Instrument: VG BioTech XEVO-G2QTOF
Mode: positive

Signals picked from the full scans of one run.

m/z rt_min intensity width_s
110.521 8.97 2.9e2 3
141.959 8.97 5.5e2 2
158.000 8.98 2.9e2 1
171.149 8.98 2.7e2 5
154.990 8.98 4.1e2 4
199.987 8.98 2.7e2 1
375.217 8.99 3.7e2 1
113.017 9.00 4.3e2 2
355.292 9.00 2.8e2 2
368.301 9.01 5.1e2 6
375.210 9.01 2.6e2 1
139.988 9.02 4.9e2 4
113.963 9.02 3.1e2 0
112.519 9.03 5.4e2 1
158.003 9.03 3.8e2 1
141.982 9.04 2.9e2 2
141.958 9.04 4.8e2 3
182.987 9.04 4.2e2 1
154.990 9.04 4.5e2 1
241.885 9.05 3.8e2 1
199.987 9.06 3.4e2 1
113.019 9.07 3.1e2 1
130.967 9.08 4.5e2 8
110.521 9.09 3.5e2 1
112.519 9.09 4.0e2 2
139.989 9.09 3.4e2 1
140.995 9.09 3.0e2 1
354.286 9.09 2.8e2 1
169.976 9.11 2.7e2 2
171.151 9.12 4.0e2 1
186.953 9.12 5.4e2 1
182.988 9.13 4.4e2 1
112.517 9.13 3.7e2 1
186.985 9.13 3.6e2 2
143.958 9.14 2.6e2 1
154.989 9.14 3.6e2 1
113.015 9.15 4.3e2 1
154.993 9.15 2.8e2 0
241.887 9.16 2.7e2 1
158.002 9.17 2.7e2 4
128.951 9.17 2.6e2 4
130.966 9.18 3.5e2 2
113.964 9.19 3.6e2 2
137.987 9.19 2.8e2 1
158.005 9.21 2.8e2 2
112.522 9.22 2.9e2 1
182.963 9.22 2.9e2 3
182.960 9.23 3.2e2 1
131.534 9.24 3.2e2 1
171.148 9.25 2.7e2 0
110.521 9.25 3.3e2 1
182.961 9.25 3.5e2 1
113.016 9.26 5.8e2 1
141.958 9.26 4.4e2 2
154.990 9.27 3.6e2 1
141.963 9.28 3.6e2 1
186.981 9.29 3.9e2 3
112.521 9.29 3.4e2 1
456.679 9.29 2.7e2 1
113.016 9.29 4.8e2 2
113.964 9.29 2.8e2 3
139.986 9.30 3.5e2 1
171.146 9.30 2.7e2 1
154.990 9.31 3.8e2 1
182.985 9.31 5.7e2 5
140.994 9.31 2.7e2 1
112.519 9.32 3.7e2 4
156.993 9.32 2.6e2 0
186.985 9.32 3.3e2 1
100.510 9.32 3.0e2 1
241.890 9.33 2.8e2 1
130.968 9.33 3.0e2 1
182.983 9.33 4.2e2 1
186.954 9.34 5.8e2 1
182.961 9.34 2.9e2 1
140.996 9.34 3.3e2 2
199.990 9.35 3.5e2 3
130.966 9.36 3.1e2 1
110.521 9.37 3.8e2 1
158.004 9.37 3.6e2 2
159.968 9.37 3.0e2 1
154.992 9.37 3.6e2 1
130.969 9.37 3.5e2 1
112.517 9.37 3.2e2 1
139.988 9.38 6.3e2 11
195.994 9.39 2.7e2 1
113.964 9.40 2.6e2 1
143.961 9.41 2.7e2 1
186.981 9.41 4.4e2 1
182.985 9.41 6.3e2 2
186.978 9.42 3.0e2 1
201.209 9.43 2.8e2 1
182.962 9.43 2.7e2 2
113.019 9.44 3.8e2 1
112.518 9.45 5.6e2 1
110.521 9.45 2.9e2 1
186.983 9.46 3.2e2 1
109.023 9.46 3.4e2 1
154.991 9.46 3.6e2 2
186.979 9.46 3.7e2 2
